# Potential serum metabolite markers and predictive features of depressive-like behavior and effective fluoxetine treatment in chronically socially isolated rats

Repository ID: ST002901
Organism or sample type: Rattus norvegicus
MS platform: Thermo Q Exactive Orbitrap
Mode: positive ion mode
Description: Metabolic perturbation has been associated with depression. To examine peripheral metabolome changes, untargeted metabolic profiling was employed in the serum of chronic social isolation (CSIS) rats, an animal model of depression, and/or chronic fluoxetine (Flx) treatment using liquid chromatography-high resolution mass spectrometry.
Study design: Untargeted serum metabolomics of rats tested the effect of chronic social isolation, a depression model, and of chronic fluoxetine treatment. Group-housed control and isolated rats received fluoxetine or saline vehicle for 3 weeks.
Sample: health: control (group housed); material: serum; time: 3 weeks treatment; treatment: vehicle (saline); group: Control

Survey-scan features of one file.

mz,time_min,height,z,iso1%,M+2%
212.0945,10.37,1.9e5,-,-,-
216.1225,10.37,1.7e5,-,-,-
195.1223,10.37,1.6e5,-,-,-
204.1225,10.37,1.6e5,-,-,-
84.0442,10.37,1.3e5,-,-,-
342.3355,10.37,9.0e4,-,-,-
188.0914,10.37,6.0e4,-,-,-
141.1132,10.43,1.5e6,1,6,-
112.8955,10.43,9.9e5,-,-,-
62.0601,10.43,6.1e5,-,-,-
86.0598,10.43,5.4e5,-,-,-
123.0550,10.43,4.0e5,-,-,-
88.0391,10.43,2.9e5,-,-,-
280.1383,10.43,2.2e5,-,-,-
146.1172,10.43,1.0e5,-,-,-
112.0868,10.43,8.7e4,-,-,-
76.0756,10.43,5.3e4,-,-,-
122.0962,10.43,3.8e4,-,-,-
127.1228,10.48,5.3e5,-,-,-
134.0809,10.48,5.3e5,-,-,-
182.0575,10.48,3.7e5,-,-,-
176.0102,10.48,2.1e5,-,-,-
196.0731,10.48,1.5e5,-,-,-
189.0520,10.48,7.9e4,-,-,-
558.2942,10.48,7.4e4,-,-,-
562.3259,10.48,6.4e4,1,36,-
124.0885,10.48,6.4e4,-,-,-
114.8924,10.54,4.0e5,-,-,-
233.0780,10.54,2.2e5,-,-,-
534.2945,10.54,1.7e5,-,-,-
191.9820,10.54,1.2e5,-,-,-
259.0918,10.54,7.9e4,-,-,-
582.2935,10.54,6.3e4,-,-,-
302.9869,10.54,4.9e4,-,-,-
256.9819,10.54,4.2e4,-,-,-
79.9801,10.54,2.8e4,-,-,-
280.8176,10.59,5.8e5,-,-,-
282.8153,10.59,3.5e5,-,-,-
274.8726,10.59,3.5e5,-,-,-
448.7401,10.59,2.1e5,-,-,-
532.7014,10.59,2.0e5,-,-,-
534.6992,10.59,1.7e5,-,-,-
334.8727,10.59,1.6e5,-,-,-
450.7374,10.59,1.6e5,-,-,-
364.7790,10.59,1.5e5,-,-,-
196.8568,10.59,1.5e5,-,-,-
358.8337,10.59,1.3e5,-,-,-
363.2380,10.59,1.2e5,-,-,-
380.8779,10.59,1.1e5,-,-,-
366.7763,10.59,1.1e5,-,-,-
83.0514,10.59,9.8e4,-,-,-
700.6224,10.59,9.4e4,-,-,-
276.8704,10.59,9.0e4,-,-,-
536.6974,10.59,6.9e4,-,-,-
352.8152,10.59,6.7e4,-,-,-
296.9166,10.59,6.4e4,-,-,-
284.8131,10.59,6.4e4,-,-,-
198.8542,10.59,5.8e4,-,-,-
116.8907,10.59,5.5e4,-,-,-
356.0500,10.59,5.4e4,-,-,-
214.9539,10.59,4.5e4,-,-,-
712.6504,10.65,1.3e6,-,-,-
794.6132,10.65,1.3e6,-,-,-
796.6117,10.65,1.0e6,-,-,-
294.8425,10.65,9.3e5,-,-,-
878.5743,10.65,6.6e5,-,-,-
546.7263,10.65,6.3e5,-,-,-
166.9504,10.65,6.2e5,-,-,-
880.5724,10.65,5.9e5,-,-,-
462.7648,10.65,5.8e5,-,-,-
630.6879,10.65,4.6e5,-,-,-
79.9920,10.65,4.1e5,-,-,-
304.8619,10.65,3.5e5,-,-,-
798.6095,10.65,3.5e5,-,-,-
210.8816,10.65,3.4e5,-,-,-
220.9010,10.65,3.2e5,-,-,-
126.9205,10.65,3.0e5,-,-,-
212.9557,10.65,2.8e5,-,-,-
378.8033,10.65,2.7e5,-,-,-
136.9399,10.65,2.5e5,-,-,-
80.9866,10.65,1.8e5,-,-,-
79.9928,10.65,1.4e5,-,-,-
121.0162,10.65,1.4e5,-,-,-
526.7560,10.65,1.3e5,-,-,-
442.7947,10.65,1.2e5,-,-,-
558.7434,10.65,9.8e4,-,-,-
79.9935,10.65,9.7e4,-,-,-
164.9348,10.65,9.0e4,-,-,-
616.6623,10.65,8.7e4,-,-,-
610.7172,10.65,8.3e4,-,-,-
168.9486,10.65,7.3e4,-,-,-
444.7933,10.65,6.4e4,-,-,-
143.0813,10.65,6.4e4,-,-,-
83.0698,10.65,5.3e4,-,-,-
250.9115,10.65,5.1e4,-,-,-
360.8316,10.70,5.3e4,-,-,-
268.8541,10.70,3.8e4,-,-,-
250.0503,10.70,3.7e4,-,-,-
83.0745,10.70,2.2e4,-,-,-
122.0710,10.76,1.3e6,1,7,-
127.0499,10.76,7.2e5,-,-,-
62.0602,10.76,6.0e5,-,-,-
144.0475,10.76,5.8e5,-,-,-
70.0651,10.76,3.9e5,-,-,-
103.0864,10.76,2.7e5,-,-,-
106.9504,10.76,1.2e5,-,-,-
168.0385,10.76,1.2e5,-,-,-
242.0750,10.76,9.0e4,-,-,-
240.1054,10.76,6.9e4,-,-,-
227.0836,10.76,6.6e4,-,-,-
83.0443,10.76,2.8e4,-,-,-
86.0598,10.81,4.0e5,-,-,-
60.0557,10.81,2.9e5,-,-,-
102.1275,10.81,1.8e5,-,-,-
127.0120,10.81,1.4e5,-,-,-
60.0801,10.81,6.3e4,-,-,-
162.0970,10.87,1.2e6,-,-,-
102.0910,10.87,1.1e6,1,11,-
64.0158,10.87,7.5e5,-,-,-
108.0680,10.87,2.9e5,-,-,-
194.1171,10.87,1.9e5,-,-,-
83.0652,10.87,1.5e5,-,-,-
152.0700,10.87,1.4e5,-,-,-
83.0684,10.87,1.0e5,-,-,-
83.0805,10.87,7.4e4,-,-,-
69.0447,10.87,7.0e4,-,-,-
85.0279,10.92,4.0e5,-,-,-
520.3383,10.92,1.7e5,-,-,-
100.1114,10.92,1.6e5,-,-,-
83.0518,10.92,1.0e5,-,-,-
83.0672,10.92,1.0e5,-,-,-
111.0437,10.92,9.6e4,-,-,-
256.2989,10.92,9.1e4,-,-,-
73.0878,10.92,7.5e4,-,-,-
83.0790,10.92,6.5e4,-,-,-
162.1392,10.97,1.1e6,-,-,-
162.0992,10.97,1.0e6,-,-,-
72.0807,10.97,6.0e5,-,-,-
144.0649,10.97,5.7e5,-,-,-
134.0810,10.97,4.9e5,-,-,-
245.1489,10.97,4.1e5,-,-,-
82.0479,10.97,3.5e5,-,-,-
67.0416,10.97,3.3e5,-,-,-
139.1188,10.97,2.6e5,-,-,-
85.0259,10.97,1.4e5,-,-,-
133.0606,10.97,1.2e5,-,-,-
61.0398,11.03,6.9e5,-,-,-
86.0962,11.03,6.6e5,-,-,-
83.0568,11.03,2.1e5,-,-,-
195.1220,11.03,1.7e5,-,-,-
241.1540,11.08,1.7e6,-,-,-
182.9847,11.08,1.5e6,-,-,-
74.0963,11.08,1.4e6,1,4,-
123.0852,11.08,1.2e6,1,10,-
144.9820,11.08,8.9e5,-,-,-
88.0755,11.08,5.3e5,-,-,-
125.0149,11.08,5.0e5,-,-,-
130.1588,11.08,4.9e5,-,-,-
146.9802,11.08,4.6e5,-,-,-
83.0639,11.08,2.2e5,-,-,-
61.0285,11.08,1.2e5,-,-,-
126.0547,11.08,1.2e5,-,-,-
88.1118,11.08,8.9e4,-,-,-
83.0399,11.08,7.9e4,-,-,-
132.0653,11.13,1.2e6,-,-,-
176.0290,11.19,1.5e6,-,-,-
312.0034,11.19,6.2e5,-,-,-
513.9190,11.19,4.3e5,-,-,-
64.0107,11.19,4.0e5,-,-,-
218.9194,11.19,1.6e5,-,-,-
270.9769,11.24,1.7e6,1,9,-
839.8392,11.24,1.3e6,-,-,-
70.5404,11.24,8.6e5,-,-,-
219.1334,11.24,8.3e5,-,-,-
704.8657,11.24,7.6e5,-,-,-
772.8541,11.24,6.3e5,-,-,-
82.0262,11.24,5.3e5,-,-,-
64.0213,11.24,5.0e5,-,-,-
216.9222,11.24,4.8e5,-,-,-
607.8890,11.24,4.2e5,-,-,-
80.9477,11.24,3.9e5,-,-,-
146.0186,11.24,3.8e5,-,-,-
251.1358,11.24,3.3e5,-,-,-
64.0299,11.24,3.1e5,-,-,-
64.0029,11.24,2.8e5,-,-,-
778.3579,11.24,2.7e5,-,-,-
134.0072,11.24,2.3e5,-,-,-
90.7300,11.24,2.2e5,-,-,-
107.7266,11.24,2.1e5,-,-,-
132.9869,11.24,2.0e5,-,-,-
122.0574,11.24,1.8e5,-,-,-
176.0655,11.24,1.8e5,-,-,-
284.9092,11.24,1.8e5,-,-,-
124.7235,11.24,1.5e5,-,-,-
93.2027,11.24,1.5e5,-,-,-
64.0079,11.24,1.5e5,-,-,-
73.7333,11.24,1.4e5,-,-,-
148.9352,11.24,1.0e5,-,-,-
169.0394,11.30,1.7e6,-,-,-
792.3702,11.30,1.6e6,-,-,-
105.0458,11.30,1.4e6,-,-,-
65.0128,11.30,1.3e6,-,-,-
690.3895,11.30,1.2e6,-,-,-
724.3827,11.30,1.2e6,-,-,-
94.0619,11.30,1.0e6,-,-,-
90.9794,11.30,8.8e5,-,-,-
758.3765,11.30,8.7e5,-,-,-
131.0813,11.30,7.4e5,-,-,-
64.0128,11.30,3.7e5,-,-,-
64.0094,11.30,3.0e5,-,-,-
724.8795,11.30,2.5e5,-,-,-
64.0220,11.30,2.4e5,-,-,-
64.0021,11.30,2.3e5,-,-,-
352.8967,11.30,2.2e5,-,-,-
160.0341,11.30,2.2e5,-,-,-
133.0000,11.30,1.3e5,-,-,-
268.9613,11.30,1.2e5,-,-,-
64.0011,11.30,1.0e5,-,-,-
90.9735,11.35,1.0e6,-,-,-
773.3806,11.35,4.7e5,-,-,-
110.0197,11.35,4.4e5,-,-,-
807.3756,11.35,4.1e5,-,-,-
517.9818,11.35,2.8e5,-,-,-
202.9898,11.35,2.2e5,-,-,-
826.8617,11.35,2.2e5,-,-,-
105.0522,11.35,1.5e5,-,-,-
226.9420,11.40,1.6e6,-,-,-
133.0063,11.40,1.1e6,-,-,-
852.8513,11.40,9.3e5,-,-,-
779.3870,11.40,6.0e5,-,-,-
287.0584,11.40,5.4e5,-,-,-
64.0218,11.40,4.5e5,-,-,-
532.8937,11.40,3.7e5,-,-,-
294.9249,11.40,3.0e5,-,-,-
488.8714,11.40,2.6e5,-,-,-
241.9700,11.40,2.4e5,-,-,-
846.3456,11.40,2.1e5,-,-,-
90.9857,11.40,1.9e5,-,-,-
662.9039,11.40,1.7e5,-,-,-
514.9206,11.40,1.7e5,-,-,-
62.9854,11.40,1.6e5,-,-,-
122.0841,11.40,1.5e5,-,-,-
83.0214,11.40,1.4e5,-,-,-
637.8816,11.40,1.4e5,-,-,-
90.9997,11.40,1.0e5,-,-,-
771.8520,11.46,1.7e6,-,-,-
199.9902,11.46,1.7e6,-,-,-
716.8772,11.46,1.6e6,1,14,-
784.8642,11.46,1.4e6,1,14,-
364.9297,11.46,1.3e6,-,-,-
771.3503,11.46,8.5e5,-,-,-
296.9422,11.46,7.1e5,-,-,-
158.9575,11.46,6.6e5,-,-,-
635.3760,11.46,5.6e5,-,-,-
601.3828,11.46,5.4e5,2,48,-
641.8826,11.46,5.2e5,-,-,-
840.8406,11.46,4.2e5,-,-,-
542.9264,11.46,4.0e5,-,-,-
105.0363,11.46,3.6e5,-,-,-
226.9328,11.46,3.5e5,-,-,-
812.3521,11.46,2.8e5,2,59,-
567.3883,11.46,1.8e5,-,-,-
141.7201,11.46,1.1e5,-,-,-
144.1016,11.51,1.3e6,-,-,-
62.9865,11.51,1.3e6,-,-,-
805.3443,11.51,9.8e5,2,65,-
743.8634,11.51,9.2e5,-,-,-
703.3634,11.51,7.9e5,-,-,-
777.8570,11.51,7.8e5,1,18,-
709.8691,11.51,7.3e5,-,-,-
839.3375,11.51,6.9e5,-,-,-
873.3308,11.51,6.7e5,-,-,-
78.0945,11.51,5.3e5,-,-,-
406.9517,11.51,4.8e5,-,-,-
85.6487,11.51,3.6e5,-,-,-
556.8587,11.51,1.7e5,-,-,-
458.9441,11.51,1.7e5,-,-,-
362.8956,11.51,1.7e5,-,-,-
526.9317,11.51,1.4e5,-,-,-
880.3390,11.51,1.3e5,-,-,-
464.9071,11.51,1.2e5,-,-,-
624.8459,11.51,1.0e5,-,-,-
737.3570,11.56,8.3e5,2,53,-
811.8503,11.56,7.4e5,1,23,-
669.3697,11.56,5.9e5,2,54,-
474.9390,11.56,5.6e5,-,-,-
845.8441,11.56,5.1e5,-,-,-
879.8382,11.56,3.6e5,-,-,-
90.9806,11.56,3.5e5,-,-,-
64.0098,11.56,3.2e5,-,-,-
610.9133,11.56,3.1e5,-,-,-
573.8953,11.56,2.5e5,-,-,-
518.3202,11.56,1.9e5,-,-,-
226.9118,11.56,1.4e5,-,-,-
853.8544,11.56,1.4e5,-,-,-
136.0060,11.56,1.0e5,-,-,-
90.9864,11.56,8.0e4,-,-,-
83.0509,11.56,7.5e4,-,-,-
140.0679,11.62,1.1e6,-,-,-
90.9798,11.62,5.1e5,-,-,-
105.0474,11.62,4.7e5,-,-,-
173.0781,11.62,4.1e5,-,-,-
338.9641,11.62,4.1e5,-,-,-
357.9525,11.62,2.8e5,-,-,-
420.8838,11.62,1.9e5,-,-,-
160.0754,11.62,1.5e5,-,-,-
546.3518,11.62,1.2e5,-,-,-
542.3206,11.62,1.2e5,-,-,-
393.2967,11.62,9.8e4,-,-,-
299.1820,11.62,8.4e4,-,-,-
105.0460,11.67,8.3e5,-,-,-
678.9005,11.67,2.8e5,-,-,-
83.0560,11.67,1.6e5,-,-,-
124.0386,11.67,8.4e4,-,-,-
104.1068,11.73,1.7e6,-,-,-
260.0112,11.73,8.9e5,-,-,-
110.0198,11.73,6.6e5,-,-,-
129.0641,11.73,3.5e5,-,-,-
83.0577,11.73,3.5e5,-,-,-
304.8933,11.73,3.1e5,-,-,-
798.8744,11.73,1.4e5,-,-,-
90.9813,11.73,1.1e5,-,-,-
231.1699,11.78,5.6e5,-,-,-
64.0127,11.78,3.5e5,-,-,-
365.1047,11.78,3.2e5,-,-,-
60.0558,11.78,2.9e5,-,-,-
130.0612,11.78,1.2e5,-,-,-
74.0963,11.84,8.9e5,-,-,-
874.9499,11.84,8.4e5,2,106,-
885.9405,11.84,7.0e5,2,98,-
240.0781,11.84,5.3e5,1,26,33
852.9679,11.84,4.3e5,2,78,-
896.9304,11.84,3.7e5,-,-,-
217.1042,11.84,3.6e5,-,-,-
242.9247,11.84,1.0e5,-,-,-
863.9583,11.89,6.6e5,2,85,-
241.0289,11.89,8.8e4,-,-,-
307.0006,11.89,8.7e4,-,-,-
76.0391,11.94,1.6e6,-,-,-
255.9773,11.94,8.8e5,-,-,-
61.0398,11.94,7.7e5,-,-,-
191.1022,11.94,4.2e5,-,-,-
186.1057,11.94,3.6e5,-,-,-
235.0660,11.94,3.2e5,-,-,-
323.9648,11.94,2.0e5,-,-,-
202.1069,11.94,7.1e4,-,-,-
148.0732,12.00,1.4e6,-,-,-
130.0548,12.00,6.7e5,-,-,-
192.0370,12.00,6.2e5,-,-,-
132.0539,12.00,6.1e5,-,-,-
83.0573,12.00,4.4e5,-,-,-
85.0476,12.00,4.0e5,-,-,-
125.0708,12.00,1.6e5,-,-,-
80.0494,12.00,1.6e5,-,-,-
268.9823,12.00,9.8e4,-,-,-
83.0519,12.00,9.2e4,-,-,-
92.1101,12.00,3.9e4,-,-,-
378.0671,12.05,9.9e5,-,-,-
117.0657,12.05,9.9e5,-,-,-
79.0429,12.05,8.4e5,-,-,-
102.0548,12.05,7.3e5,-,-,-
130.0445,12.05,6.1e5,-,-,-
77.0425,12.05,5.1e5,-,-,-
113.1071,12.05,4.0e5,-,-,-
147.0840,12.05,3.3e5,-,-,-
242.0217,12.05,1.3e5,-,-,-
190.0306,12.11,2.1e5,-,-,-
239.0133,12.11,1.9e5,-,-,-
218.0007,12.16,2.5e5,-,-,-
345.0749,12.16,1.6e5,-,-,-
138.0546,12.16,1.3e5,-,-,-
282.1176,12.16,7.4e4,-,-,-
519.3235,12.16,7.2e4,-,-,-
182.0809,12.16,3.5e4,-,-,-
201.1231,12.16,3.4e4,-,-,-
87.0551,12.21,1.7e6,-,-,-
132.0765,12.21,1.7e6,1,4,4
114.0660,12.21,1.6e6,-,-,-
173.0917,12.21,1.5e6,-,-,-
150.0758,12.21,1.2e6,-,-,-
74.0963,12.21,1.2e6,-,-,-
116.0340,12.21,1.0e6,-,-,-
144.9819,12.21,8.8e5,-,-,-
127.0863,12.21,7.2e5,-,-,-
146.0809,12.21,6.8e5,-,-,-
277.0375,12.21,5.8e5,-,-,-
141.1132,12.21,5.6e5,1,7,-
74.0236,12.21,4.8e5,-,-,-
496.3387,12.21,4.5e5,1,30,-
107.0467,12.21,3.5e5,-,-,-
70.0287,12.21,2.7e5,-,-,-
134.0575,12.21,2.6e5,-,-,-
154.0205,12.21,2.6e5,-,-,-
203.1022,12.21,2.5e5,-,-,-
189.0866,12.21,2.1e5,-,-,-
157.0605,12.21,2.1e5,-,-,-
520.3389,12.21,1.9e5,1,31,-
230.1211,12.21,1.8e5,-,-,-
156.0765,12.21,1.7e5,-,-,-
544.3384,12.21,1.6e5,1,28,-
